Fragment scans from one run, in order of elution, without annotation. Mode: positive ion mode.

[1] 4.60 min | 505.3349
162.0550 | 19 / 208.0761 | 5 / 241.0464 | 10 / 243.0247 | 4 / 299.0691 | 5 / 322.0823 | 11 / 324.0809 | 7 / 338.1336 | 5 / 503.0280 | 6 / 505.3364 | 100

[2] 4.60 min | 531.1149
110.0607 | 9 / 162.0555 | 100 / 190.0509 | 26 / 239.0478 | 27 / 240.0528 | 10 / 241.0455 | 15 / 251.0472 | 14 / 296.0712 | 13 / 322.0866 | 31 / 323.0891 | 11

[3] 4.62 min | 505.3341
162.0574 | 31 / 163.0568 | 13 / 190.0470 | 11 / 222.0461 | 7 / 239.0508 | 12 / 241.0483 | 8 / 296.0625 | 9 / 322.0857 | 9 / 324.0849 | 12 / 505.3364 | 100

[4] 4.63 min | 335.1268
199.0746 | 18 / 205.0753 | 23 / 217.0884 | 100 / 218.0862 | 25 / 243.0386 | 28 / 256.0939 | 26 / 261.0446 | 16 / 295.0920 | 21 / 323.1089 | 16 / 326.1279 | 19

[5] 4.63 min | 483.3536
223.9065 | 59 / 289.9836 | 58 / 291.0963 | 43 / 318.1306 | 55 / 327.6700 | 43 / 328.1441 | 100 / 328.1926 | 48 / 337.1186 | 44 / 379.1763 | 47 / 396.1469 | 43

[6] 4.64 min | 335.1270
140.0318 | 25 / 217.0892 | 100 / 229.0848 | 31 / 289.0717 | 34 / 291.1064 | 28 / 300.1058 | 25 / 306.0793 | 30 / 314.1050 | 44 / 317.1104 | 37 / 335.1262 | 34

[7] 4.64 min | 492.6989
110.0770 | 13 / 205.0781 | 13 / 217.0863 | 33 / 297.1102 | 15 / 317.1266 | 14 / 326.1230 | 34 / 327.1297 | 14 / 335.1314 | 100 / 336.1313 | 32 / 346.1642 | 15

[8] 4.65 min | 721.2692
155.1559 | 22 / 161.0997 | 20 / 164.0740 | 18 / 213.8254 | 23 / 215.8207 | 25 / 217.0886 | 24 / 335.1408 | 21 / 338.1382 | 100 / 339.1408 | 45 / 441.0949 | 18

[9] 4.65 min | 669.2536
259.0890 | 19 / 260.0966 | 19 / 280.3314 | 21 / 310.0826 | 20 / 336.7312 | 17 / 338.1362 | 23 / 351.1664 | 20 / 354.1085 | 100 / 496.9619 | 20 / 555.1597 | 20

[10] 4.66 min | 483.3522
180.0710 | 46 / 256.0457 | 51 / 273.0877 | 45 / 299.0930 | 46 / 318.1390 | 55 / 324.0385 | 53 / 338.1337 | 100 / 366.9941 | 52 / 389.4766 | 53 / 440.0046 | 45

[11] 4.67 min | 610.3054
114.9706 | 43 / 130.1059 | 42 / 183.1120 | 74 / 237.1102 | 44 / 239.0756 | 42 / 269.1521 | 41 / 379.2233 | 100 / 413.7766 | 51 / 448.0781 | 47 / 545.0843 | 56

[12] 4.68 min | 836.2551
313.0479 | 14 / 338.1374 | 100 / 339.1383 | 14 / 356.1371 | 13 / 511.5630 | 12 / 525.2121 | 12 / 537.0681 | 14 / 543.0892 | 17 / 545.1003 | 15 / 642.9896 | 13

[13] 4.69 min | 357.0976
146.0614 | 49 / 148.0526 | 62 / 209.0608 | 53 / 221.0469 | 58 / 266.0662 | 60 / 283.0584 | 81 / 295.0686 | 100 / 298.0885 | 74 / 325.0777 | 78 / 342.0810 | 53

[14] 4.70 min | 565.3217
163.1502 | 8 / 218.0285 | 10 / 268.8620 | 11 / 338.1372 | 100 / 339.1432 | 26 / 340.1390 | 16 / 381.0473 | 9 / 555.0859 | 8 / 557.0664 | 8 / 563.3909 | 8

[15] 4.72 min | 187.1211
97.9874 | 26 / 134.9955 | 48 / 171.0902 | 100

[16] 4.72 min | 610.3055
112.0757 | 82 / 146.0624 | 60 / 147.0635 | 34 / 155.1238 | 34 / 197.1230 | 37 / 314.1550 | 63 / 315.1692 | 35 / 379.2119 | 91 / 510.2595 | 100 / 545.0836 | 44

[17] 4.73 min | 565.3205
204.0591 | 11 / 250.1777 | 10 / 251.1775 | 10 / 305.0080 | 10 / 338.1362 | 100 / 339.1396 | 21 / 340.1422 | 14 / 453.1174 | 10 / 471.0995 | 12 / 563.3787 | 13

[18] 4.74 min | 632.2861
230.1227 | 6 / 231.0601 | 7 / 249.2412 | 7 / 334.2414 | 6 / 365.1701 | 6 / 379.1822 | 11 / 532.2382 | 100 / 533.2392 | 39 / 534.2343 | 16 / 548.0780 | 6

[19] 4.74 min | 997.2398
146.0604 | 83 / 204.0674 | 56 / 216.0898 | 20 / 453.1235 | 100 / 454.1275 | 51 / 455.1206 | 45 / 481.1115 | 17 / 499.1277 | 55 / 500.1307 | 34 / 501.1225 | 34

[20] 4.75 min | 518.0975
146.0604 | 100 / 147.0594 | 30 / 197.0679 | 69 / 198.0754 | 32 / 199.0903 | 37 / 201.0681 | 29 / 204.0659 | 34 / 231.0455 | 40 / 320.0356 | 44 / 453.1191 | 52

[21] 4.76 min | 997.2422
146.0596 | 100 / 160.0733 | 35 / 186.0599 | 38 / 204.0643 | 39 / 402.0475 | 24 / 453.1183 | 96 / 454.1185 | 36 / 455.1234 | 55 / 499.1183 | 42 / 500.1293 | 61

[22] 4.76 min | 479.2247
158.8744 | 9 / 167.9875 | 10 / 185.9377 | 8 / 250.1782 | 100 / 251.1815 | 9 / 334.1070 | 8 / 334.1325 | 10 / 353.1071 | 22 / 394.1732 | 25 / 395.1716 | 20

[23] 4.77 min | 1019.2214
197.0748 | 29 / 250.1777 | 36 / 319.0321 | 37 / 402.4267 | 27 / 479.2383 | 28 / 521.1135 | 100 / 522.1102 | 34 / 523.1064 | 66 / 543.0956 | 41 / 934.5426 | 30

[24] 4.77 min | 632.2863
146.0539 | 37 / 270.9837 | 31 / 284.0259 | 31 / 298.8454 | 30 / 338.1463 | 29 / 402.2271 | 29 / 529.5671 | 32 / 532.2377 | 100 / 532.3187 | 30 / 543.0392 | 32

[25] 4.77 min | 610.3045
183.1124 | 100 / 185.1190 | 37 / 197.1072 | 39 / 233.1155 | 41 / 266.0585 | 40 / 310.9491 | 42 / 338.1427 | 43 / 394.0306 | 38 / 462.2427 | 37 / 508.0533 | 39

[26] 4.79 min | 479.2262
250.1790 | 68 / 251.1818 | 9 / 328.6508 | 9 / 353.1090 | 47 / 354.1090 | 15 / 379.1299 | 11 / 393.4619 | 10 / 394.1768 | 100 / 395.1843 | 21 / 396.1842 | 13

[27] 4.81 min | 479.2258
100.9169 | 18 / 149.1343 | 13 / 221.1336 | 16 / 250.1801 | 100 / 251.1839 | 25 / 302.9364 | 13 / 320.9106 | 13 / 353.1048 | 39 / 378.1810 | 14 / 394.1703 | 62

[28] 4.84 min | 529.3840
123.1194 | 66 / 140.1403 | 100 / 250.1752 | 35 / 305.2024 | 36 / 308.1895 | 45 / 340.9774 | 42 / 342.2806 | 36 / 430.2442 | 34 / 482.3838 | 52 / 529.3862 | 37

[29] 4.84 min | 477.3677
151.8958 | 15 / 210.0529 | 15 / 237.1345 | 13 / 250.1777 | 100 / 251.1814 | 22 / 284.0424 | 17 / 290.9468 | 15 / 351.8865 | 13 / 353.1065 | 14 / 475.3334 | 16

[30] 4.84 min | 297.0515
109.0445 | 64 / 153.0078 | 42 / 161.0580 | 36 / 182.0104 | 31 / 195.0302 | 34 / 197.0048 | 43 / 210.0098 | 36 / 238.0405 | 51 / 239.0447 | 100 / 297.0545 | 65

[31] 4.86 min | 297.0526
109.0448 | 45 / 153.0067 | 37 / 181.0083 | 44 / 182.0117 | 54 / 195.0197 | 37 / 203.0715 | 51 / 210.0115 | 34 / 238.0420 | 63 / 239.0514 | 100 / 240.0351 | 42

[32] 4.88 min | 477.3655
206.0341 | 26 / 250.1827 | 52 / 251.1787 | 100 / 254.2846 | 13 / 275.8279 | 40 / 291.0115 | 41 / 294.8881 | 56 / 315.9916 | 43 / 342.8545 | 32 / 474.0589 | 51

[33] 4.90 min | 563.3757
204.8931 | 9 / 220.9680 | 9 / 338.1437 | 9 / 381.3811 | 9 / 389.2339 | 9 / 446.8153 | 10 / 461.2016 | 44 / 462.2196 | 12 / 498.2766 | 8 / 563.3784 | 100

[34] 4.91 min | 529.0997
106.0265 | 28 / 125.8730 | 27 / 133.9616 | 26 / 156.9711 | 26 / 162.0581 | 100 / 188.0345 | 37 / 203.0739 | 30 / 234.0444 | 47 / 235.0419 | 29 / 394.9954 | 26

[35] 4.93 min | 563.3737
187.0550 | 20 / 334.1656 | 16 / 348.8180 | 16 / 361.7141 | 20 / 371.2545 | 16 / 429.8158 | 22 / 461.1924 | 30 / 560.7974 | 17 / 561.3813 | 16 / 563.3774 | 100

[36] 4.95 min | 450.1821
109.9539 | 15 / 131.0929 | 15 / 162.9618 | 14 / 287.8523 | 15 / 302.1747 | 14 / 350.0522 | 12 / 350.1275 | 100 / 351.1404 | 24 / 352.1313 | 17 / 447.2951 | 13

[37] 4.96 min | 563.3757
116.0808 | 22 / 274.0095 | 20 / 418.1522 | 19 / 452.8004 | 25 / 461.1819 | 19 / 461.2375 | 24 / 462.2040 | 25 / 561.2397 | 26 / 561.3646 | 81 / 563.3705 | 100

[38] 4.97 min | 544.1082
141.1481 | 51 / 145.0489 | 53 / 146.0580 | 100 / 156.1393 | 62 / 168.9872 | 53 / 187.0956 | 55 / 203.0507 | 91 / 249.9362 | 62 / 380.8058 | 61 / 495.9598 | 54

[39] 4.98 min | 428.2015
104.0529 | 52 / 109.0459 | 100 / 130.0693 | 36 / 152.0797 | 26 / 153.0828 | 25 / 175.0929 | 84 / 176.0974 | 36 / 197.1096 | 68 / 256.3034 | 24 / 280.1478 | 37

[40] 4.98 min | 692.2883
220.1045 | 11 / 330.1679 | 26 / 352.1363 | 11 / 403.7885 | 11 / 461.2017 | 13 / 462.2078 | 12 / 591.2058 | 11 / 592.2432 | 100 / 593.2479 | 44 / 594.2473 | 20

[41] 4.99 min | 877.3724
306.7722 | 16 / 307.1418 | 16 / 344.8727 | 20 / 350.1312 | 100 / 351.1365 | 49 / 394.1223 | 27 / 450.1900 | 41 / 538.9783 | 19 / 540.0786 | 16 / 696.0096 | 20

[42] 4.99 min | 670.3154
112.0771 | 40 / 155.1235 | 15 / 183.1155 | 37 / 187.0905 | 40 / 190.0662 | 29 / 190.0854 | 18 / 264.0884 | 15 / 308.1263 | 24 / 308.1756 | 100 / 350.1251 | 15

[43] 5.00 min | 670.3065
104.0541 | 24 / 112.0763 | 52 / 176.0406 | 16 / 183.1145 | 32 / 187.0905 | 63 / 197.1099 | 13 / 235.1003 | 21 / 264.1016 | 19 / 308.1767 | 100 / 309.1793 | 38

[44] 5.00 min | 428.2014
104.0504 | 72 / 109.0459 | 100 / 126.0738 | 43 / 152.0852 | 47 / 158.0675 | 40 / 175.0889 | 64 / 176.0422 | 42 / 203.0849 | 39 / 268.0493 | 47 / 315.0705 | 47

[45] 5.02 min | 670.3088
104.0544 | 13 / 112.0771 | 29 / 113.0728 | 13 / 155.1182 | 19 / 184.1103 | 17 / 187.0891 | 16 / 188.0999 | 16 / 308.1773 | 100 / 309.1872 | 19 / 340.1401 | 14

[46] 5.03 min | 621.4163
106.9754 | 11 / 107.9719 | 10 / 139.0069 | 8 / 241.1388 | 7 / 360.1860 | 8 / 384.1884 | 9 / 513.3965 | 8 / 538.3865 | 9 / 614.3525 | 8 / 621.4203 | 100

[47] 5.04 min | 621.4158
163.0407 | 6 / 189.1102 | 8 / 287.9099 | 6 / 300.9617 | 7 / 316.1084 | 6 / 390.2668 | 6 / 415.9657 | 6 / 507.5196 | 6 / 596.2651 | 6 / 621.4199 | 100

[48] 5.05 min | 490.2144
107.9667 | 19 / 193.0526 | 16 / 204.0648 | 22 / 283.1277 | 17 / 312.8859 | 19 / 390.1657 | 100 / 391.1706 | 18 / 392.1681 | 23 / 402.8700 | 18 / 457.4499 | 18

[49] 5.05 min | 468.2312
104.0570 | 12 / 109.0605 | 10 / 112.0361 | 9 / 112.0781 | 40 / 160.9735 | 8 / 237.1404 | 100 / 238.1471 | 19 / 257.8612 | 8 / 289.1303 | 9 / 327.9944 | 11

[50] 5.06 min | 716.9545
128.9552 | 24 / 182.1093 | 21 / 209.0102 | 21 / 334.2780 | 24 / 358.9596 | 21 / 492.8932 | 23 / 551.0504 | 21 / 581.8465 | 21 / 647.4385 | 22 / 716.9565 | 100

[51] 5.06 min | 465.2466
112.0757 | 19 / 113.0777 | 12 / 148.1516 | 11 / 187.1147 | 12 / 218.1046 | 11 / 237.1411 | 100 / 292.1574 | 11 / 321.1995 | 10 / 348.9547 | 11 / 383.1476 | 12

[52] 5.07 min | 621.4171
337.1009 | 2 / 347.1098 | 2 / 349.2006 | 3 / 365.2126 | 2 / 431.2200 | 2 / 499.1927 | 3 / 536.5570 | 2 / 543.1281 | 2 / 578.3000 | 3 / 621.4225 | 100

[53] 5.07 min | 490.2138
170.9933 | 11 / 197.0974 | 9 / 275.1048 | 9 / 288.9040 | 10 / 304.8242 | 10 / 381.2143 | 11 / 390.1649 | 100 / 391.1626 | 19 / 392.1599 | 16 / 406.1649 | 10

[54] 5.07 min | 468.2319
112.0766 | 31 / 148.0428 | 12 / 165.1084 | 12 / 219.1319 | 10 / 231.0691 | 11 / 237.1398 | 100 / 238.1487 | 25 / 299.0909 | 11 / 320.1800 | 19 / 368.1731 | 19

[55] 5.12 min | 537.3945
103.8531 | 41 / 252.0363 | 36 / 259.0003 | 39 / 299.1242 | 39 / 301.0032 | 51 / 371.0203 | 32 / 393.9952 | 54 / 409.4522 | 36 / 479.1470 | 45 / 537.3976 | 100

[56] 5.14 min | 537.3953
124.0885 | 16 / 214.1546 | 17 / 270.9837 | 17 / 304.9524 | 24 / 308.1809 | 17 / 309.1724 | 16 / 363.8822 | 20 / 400.2020 | 21 / 478.3108 | 19 / 537.3974 | 100

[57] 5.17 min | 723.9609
143.1175 | 23 / 176.0820 | 24 / 333.2853 | 28 / 350.1268 | 25 / 380.1187 | 22 / 429.8318 | 22 / 508.7713 | 24 / 518.8632 | 20 / 535.7589 | 21 / 723.9707 | 100

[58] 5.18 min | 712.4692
239.1390 | 100 / 240.1539 | 35 / 278.8307 | 37 / 310.2459 | 34 / 338.2088 | 76 / 398.2334 | 55 / 401.1740 | 50 / 436.3636 | 41 / 438.9409 | 36 / 689.4787 | 63

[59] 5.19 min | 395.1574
190.1021 | 30 / 251.9508 | 34 / 273.9765 | 40 / 327.8717 | 32 / 353.1101 | 100 / 354.0815 | 32 / 354.1160 | 41 / 356.3698 | 35 / 357.0990 | 32 / 395.1596 | 48

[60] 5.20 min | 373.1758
134.9168 | 24 / 146.0603 | 30 / 202.0737 | 23 / 217.0601 | 100 / 255.9438 | 24 / 262.0712 | 23 / 269.1258 | 25 / 286.1159 | 24 / 313.1252 | 25 / 314.1227 | 27

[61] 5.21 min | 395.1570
118.9722 | 21 / 128.9982 | 22 / 174.0071 | 21 / 196.0926 | 24 / 328.2578 | 23 / 350.1680 | 21 / 353.1113 | 100 / 353.1762 | 20 / 354.1192 | 33 / 395.1614 | 27

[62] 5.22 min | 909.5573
154.1735 | 32 / 251.1650 | 39 / 295.2473 | 43 / 322.1778 | 42 / 335.8083 | 33 / 353.1123 | 75 / 358.6921 | 41 / 395.1566 | 100 / 408.3134 | 36 / 537.3743 | 37

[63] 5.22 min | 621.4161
150.1229 | 21 / 171.0999 | 21 / 205.1211 | 23 / 273.0255 | 22 / 521.1964 | 35 / 521.2250 | 29 / 522.1987 | 26 / 619.3929 | 23 / 619.4008 | 46 / 621.4188 | 100

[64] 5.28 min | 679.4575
118.9331 | 3 / 153.0954 | 3 / 173.0161 | 3 / 215.1343 | 3 / 393.4305 | 4 / 411.9125 | 3 / 576.9936 | 3 / 655.2660 | 4 / 662.5358 | 3 / 679.4622 | 100

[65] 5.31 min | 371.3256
106.0777 | 27 / 141.0559 | 25 / 162.1295 | 22 / 172.0800 | 22 / 252.0677 | 22 / 268.2647 | 100 / 268.3200 | 23 / 269.2683 | 26 / 286.9548 | 30 / 333.0818 | 40

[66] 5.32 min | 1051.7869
128.0661 | 42 / 129.0568 | 43 / 132.1135 | 40 / 297.1274 | 38 / 331.1268 | 38 / 519.8745 | 38 / 537.3909 | 100 / 539.3835 | 45 / 747.0685 | 50 / 804.9230 | 53

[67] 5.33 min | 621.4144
123.0838 | 68 / 140.9565 | 71 / 202.9176 | 100 / 262.9514 | 95 / 377.1944 | 64 / 476.2797 | 68 / 511.6750 | 85 / 538.3901 | 64 / 558.1318 | 64 / 598.2733 | 73

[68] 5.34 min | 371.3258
151.0214 | 40 / 152.0038 | 59 / 155.0171 | 61 / 191.0060 | 52 / 211.2112 | 44 / 225.0514 | 49 / 268.2652 | 100 / 269.2694 | 41 / 274.3389 | 45 / 369.2278 | 42

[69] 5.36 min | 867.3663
227.0264 | 4 / 338.0839 | 3 / 452.9101 | 4 / 453.1052 | 4 / 453.1691 | 100 / 453.2344 | 4 / 453.3374 | 4 / 454.1710 | 24 / 455.1672 | 12 / 456.1784 | 4

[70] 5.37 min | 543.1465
154.0769 | 47 / 260.8868 | 47 / 281.8396 | 38 / 296.0100 | 38 / 308.0391 | 38 / 411.9848 | 37 / 420.1120 | 39 / 437.1997 | 100 / 517.1777 | 40 / 540.3567 | 38

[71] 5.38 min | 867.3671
191.0280 | 2 / 191.1600 | 3 / 253.9195 | 2 / 279.8451 | 2 / 331.0760 | 3 / 448.0440 | 2 / 452.6859 | 3 / 453.1696 | 100 / 454.1709 | 25 / 455.1683 | 14

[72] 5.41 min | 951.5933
262.9222 | 7 / 357.3808 | 6 / 379.2262 | 5 / 397.0898 | 5 / 437.1939 | 100 / 438.1969 | 17 / 439.2095 | 10 / 537.3901 | 11 / 538.5627 | 6 / 654.0732 | 6

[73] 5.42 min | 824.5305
210.9681 | 62 / 304.9588 | 42 / 372.1783 | 43 / 393.1890 | 37 / 405.0254 | 46 / 410.3313 | 49 / 437.1899 | 100 / 537.4021 | 38 / 614.7908 | 39 / 668.7477 | 40

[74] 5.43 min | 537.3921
147.0221 | 35 / 154.9970 | 32 / 195.0816 | 28 / 278.2189 | 28 / 294.0165 | 28 / 321.1166 | 34 / 333.0302 | 29 / 360.9524 | 30 / 427.9019 | 38 / 537.3931 | 100

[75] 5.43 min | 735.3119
280.0011 | 5 / 294.8087 | 6 / 307.1800 | 6 / 427.9801 | 5 / 437.1918 | 100 / 438.1973 | 21 / 439.1968 | 11 / 440.1958 | 7 / 464.8039 | 5 / 655.0909 | 5

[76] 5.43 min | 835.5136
321.1110 | 13 / 334.3281 | 4 / 361.3874 | 4 / 440.3462 | 4 / 537.3940 | 100 / 537.8326 | 4 / 538.3956 | 26 / 539.3907 | 16 / 540.3951 | 6 / 679.4174 | 4

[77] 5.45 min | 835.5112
107.9657 | 5 / 166.0630 | 6 / 321.1095 | 23 / 321.9124 | 7 / 322.1375 | 7 / 537.3942 | 100 / 538.3987 | 46 / 539.0153 | 5 / 539.3904 | 10 / 597.2796 | 5

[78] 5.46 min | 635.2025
116.0377 | 23 / 165.0566 | 20 / 241.0887 | 26 / 288.8690 | 32 / 318.2201 | 24 / 336.1319 | 28 / 336.2304 | 23 / 337.0823 | 100 / 338.0921 | 26 / 565.1162 | 22

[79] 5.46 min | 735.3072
247.2057 | 26 / 321.1020 | 39 / 322.1050 | 26 / 359.8755 | 28 / 401.2726 | 28 / 437.1965 | 100 / 438.1990 | 97 / 438.2729 | 28 / 467.1324 | 40 / 637.8808 | 29

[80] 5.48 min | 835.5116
300.1400 | 5 / 321.1091 | 7 / 372.0977 | 4 / 498.1957 | 4 / 537.3951 | 100 / 537.6625 | 5 / 537.8333 | 6 / 538.3967 | 35 / 539.3951 | 11 / 540.4174 | 7

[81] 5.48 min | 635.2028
100.0231 | 19 / 149.1220 | 23 / 175.0349 | 26 / 270.9866 | 24 / 297.8790 | 21 / 334.9985 | 24 / 337.0849 | 100 / 514.7949 | 21 / 540.5137 | 18 / 589.1174 | 21

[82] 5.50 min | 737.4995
141.0322 | 5 / 321.0993 | 6 / 360.0612 | 5 / 372.0326 | 6 / 437.1946 | 29 / 438.1904 | 8 / 440.0421 | 5 / 658.9028 | 5 / 698.7119 | 7 / 737.5024 | 100

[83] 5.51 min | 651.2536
165.1029 | 65 / 253.1051 | 43 / 256.8743 | 41 / 319.9876 | 40 / 353.1355 | 100 / 354.1402 | 58 / 387.1077 | 47 / 536.0903 | 48 / 537.0907 | 43 / 539.0851 | 40

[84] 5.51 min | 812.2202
166.0403 | 42 / 321.1084 | 100 / 321.1515 | 24 / 322.1184 | 38 / 400.1777 | 24 / 493.1093 | 22 / 537.0861 | 22 / 566.0970 | 21 / 594.3707 | 21 / 613.0800 | 21

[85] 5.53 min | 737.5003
251.1871 | 3 / 271.1543 | 4 / 300.1372 | 3 / 303.1167 | 3 / 352.8285 | 3 / 400.9430 | 4 / 437.1944 | 25 / 438.2100 | 6 / 646.4365 | 3 / 737.5045 | 100

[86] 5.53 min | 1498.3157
154.0450 | 4 / 265.0843 | 3 / 492.1201 | 5 / 493.1195 | 4 / 494.1215 | 4 / 514.1041 | 100 / 515.1070 | 34 / 516.1024 | 32 / 517.1008 | 15 / 518.1049 | 3

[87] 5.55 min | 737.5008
169.8916 | 4 / 226.1790 | 4 / 297.0250 | 4 / 306.1286 | 5 / 437.1948 | 24 / 438.1978 | 10 / 536.0841 | 7 / 661.4456 | 5 / 699.1746 | 5 / 737.5015 | 100

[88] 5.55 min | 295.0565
107.0929 | 58 / 137.9695 | 50 / 141.0656 | 47 / 142.0151 | 50 / 164.0339 | 60 / 173.0294 | 95 / 182.0451 | 50 / 182.0693 | 55 / 209.0910 | 45 / 252.0807 | 100

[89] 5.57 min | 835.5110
227.7857 | 3 / 321.1091 | 7 / 482.8479 | 3 / 531.7444 | 3 / 537.3940 | 100 / 538.1582 | 3 / 538.3999 | 38 / 539.3892 | 10 / 540.3834 | 6 / 650.7236 | 3

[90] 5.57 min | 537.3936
215.9552 | 25 / 220.0404 | 21 / 236.1609 | 24 / 241.1753 | 100 / 304.0804 | 24 / 321.1208 | 25 / 338.9993 | 30 / 402.2148 | 26 / 481.1744 | 29 / 537.3911 | 71

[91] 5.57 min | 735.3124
276.0260 | 11 / 303.1270 | 9 / 397.1536 | 12 / 430.7687 | 10 / 435.5280 | 10 / 437.1933 | 100 / 438.1997 | 32 / 439.2088 | 14 / 610.4956 | 10 / 662.9193 | 10

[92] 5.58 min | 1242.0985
159.8013 | 24 / 226.9544 | 24 / 321.1114 | 100 / 321.2167 | 30 / 407.4325 | 24 / 540.4399 | 24 / 556.4077 | 26 / 729.7622 | 25 / 801.0144 | 26 / 1062.6381 | 25

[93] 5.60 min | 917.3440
318.1000 | 3 / 321.1101 | 100 / 321.9301 | 3 / 322.1140 | 28 / 323.1190 | 3 / 327.1028 | 3 / 467.1598 | 6 / 467.6670 | 3 / 677.9716 | 3 / 790.0174 | 2

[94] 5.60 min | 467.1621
121.0649 | 71 / 187.0091 | 69 / 251.0730 | 65 / 270.1321 | 66 / 297.1114 | 69 / 318.0925 | 100 / 319.1014 | 65 / 341.0678 | 56 / 359.0793 | 75 / 377.0771 | 63

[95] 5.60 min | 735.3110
116.0807 | 19 / 234.2621 | 19 / 278.8701 | 18 / 279.0131 | 22 / 359.0909 | 20 / 434.9837 | 18 / 436.2631 | 22 / 437.1116 | 18 / 437.1969 | 100 / 438.1967 | 28

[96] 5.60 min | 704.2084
135.0716 | 20 / 313.7273 | 23 / 321.0741 | 21 / 321.1095 | 100 / 322.1192 | 73 / 327.0754 | 22 / 349.1958 | 22 / 381.1393 | 21 / 411.3343 | 20 / 565.1357 | 20

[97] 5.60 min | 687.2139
262.1321 | 20 / 276.1217 | 16 / 321.1090 | 100 / 321.7235 | 22 / 322.1098 | 23 / 386.2476 | 16 / 389.3112 | 20 / 401.0778 | 17 / 405.0894 | 16 / 418.0866 | 20

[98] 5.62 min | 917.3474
167.1037 | 5 / 215.9113 | 5 / 293.0759 | 5 / 319.1338 | 4 / 321.1112 | 100 / 322.1153 | 32 / 323.1189 | 4 / 467.6684 | 7 / 617.3453 | 5 / 677.9769 | 6

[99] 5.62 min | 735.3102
284.2471 | 13 / 302.2264 | 10 / 303.1198 | 16 / 321.1248 | 10 / 360.9946 | 9 / 371.0544 | 10 / 437.1950 | 100 / 437.8363 | 8 / 438.1988 | 20 / 441.3164 | 8

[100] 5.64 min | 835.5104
288.1262 | 2 / 321.1122 | 9 / 328.2938 | 4 / 369.2087 | 6 / 537.3020 | 3 / 537.3967 | 100 / 538.0097 | 2 / 538.3981 | 27 / 539.3967 | 12 / 540.4081 | 3

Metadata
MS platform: maXis
Run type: standard
Material: natural product library compound MLS001141329
Method: Bruker maXis qTOF, positive ESI, C18 reversed phase LC-MS/MS
Data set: NIH Natural Products Library
MassIVE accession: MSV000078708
